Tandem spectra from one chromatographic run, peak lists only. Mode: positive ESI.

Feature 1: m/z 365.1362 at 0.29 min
[68.079 50] [80.948 305] [82.945 70] [89.103 52] [96.922 61]
[96.977 49] [112.896 65] [132.003 59] [132.988 55] [134.018 50]
[135.003 266] [191.041 1000] [191.076 411] [203.035 114] [203.052 125]
[245.045 80] [306.978 97] [365.141 406]

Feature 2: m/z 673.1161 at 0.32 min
[199.990 85] [204.025 119] [279.056 33] [315.080 655] [316.084 30]
[337.063 1000] [381.026 262]

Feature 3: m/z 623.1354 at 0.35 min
[78.993 38] [88.987 35] [199.076 41] [225.055 213] [243.066 186]
[251.032 45] [269.044 94] [287.055 446] [305.066 100] [331.045 1000]
[332.050 54] [349.054 39] [430.203 36]

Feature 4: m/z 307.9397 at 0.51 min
[58.900 48] [176.043 1000] [217.822 68] [227.983 368] [307.940 301]

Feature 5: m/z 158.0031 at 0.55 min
[78.997 257] [97.008 425] [106.992 1000] [125.003 898] [130.008 41]

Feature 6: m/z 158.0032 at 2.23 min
[78.997 235] [97.008 440] [106.992 1000] [125.003 875] [130.008 33]

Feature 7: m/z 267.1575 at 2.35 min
[64.885 52] [209.079 83] [267.157 1000]

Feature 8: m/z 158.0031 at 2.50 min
[78.997 224] [97.008 493] [106.992 1000] [125.003 923]

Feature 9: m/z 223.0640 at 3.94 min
[54.905 50] [57.927 64] [66.018 68] [78.887 63] [112.943 63]
[121.101 81] [207.032 93] [209.011 180] [210.991 66] [223.064 1000]

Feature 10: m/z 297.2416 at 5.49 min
[71.086 100] [81.070 150] [85.056 62] [95.086 127] [107.086 85]
[109.101 99] [135.116 77] [170.219 62] [174.213 69] [227.882 75]
[237.223 75] [273.197 63] [279.232 109] [297.240 1000]

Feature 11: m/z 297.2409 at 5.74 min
[55.055 49] [69.070 62] [80.948 59] [81.070 114] [90.977 48]
[109.102 95] [147.116 57] [279.230 65] [297.240 1000]

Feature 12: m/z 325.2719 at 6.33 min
[54.900 42] [81.070 45] [123.042 104] [237.111 55] [325.272 1000]

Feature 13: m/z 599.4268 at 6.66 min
[136.075 89] [169.050 281] [202.123 104] [204.138 345] [230.118 796]
[232.134 798] [248.129 171] [258.113 143] [260.129 179] [276.124 682]
[277.127 78] [278.141 90] [294.134 279] [304.118 295] [322.129 1000]
[323.133 86] [340.136 89] [378.193 317]

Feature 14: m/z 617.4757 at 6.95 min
[66.916 50] [85.918 51] [242.149 57] [247.056 58] [278.979 50]
[337.235 193] [339.251 1000] [404.202 67] [419.869 64] [421.664 55]
[574.781 67] [617.478 377]

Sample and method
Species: Homo sapiens
Instrument: Q Exactive
Clinical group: osteoarthritis
Material: plasma
Project: 05122022 Osteoarthritis plasma
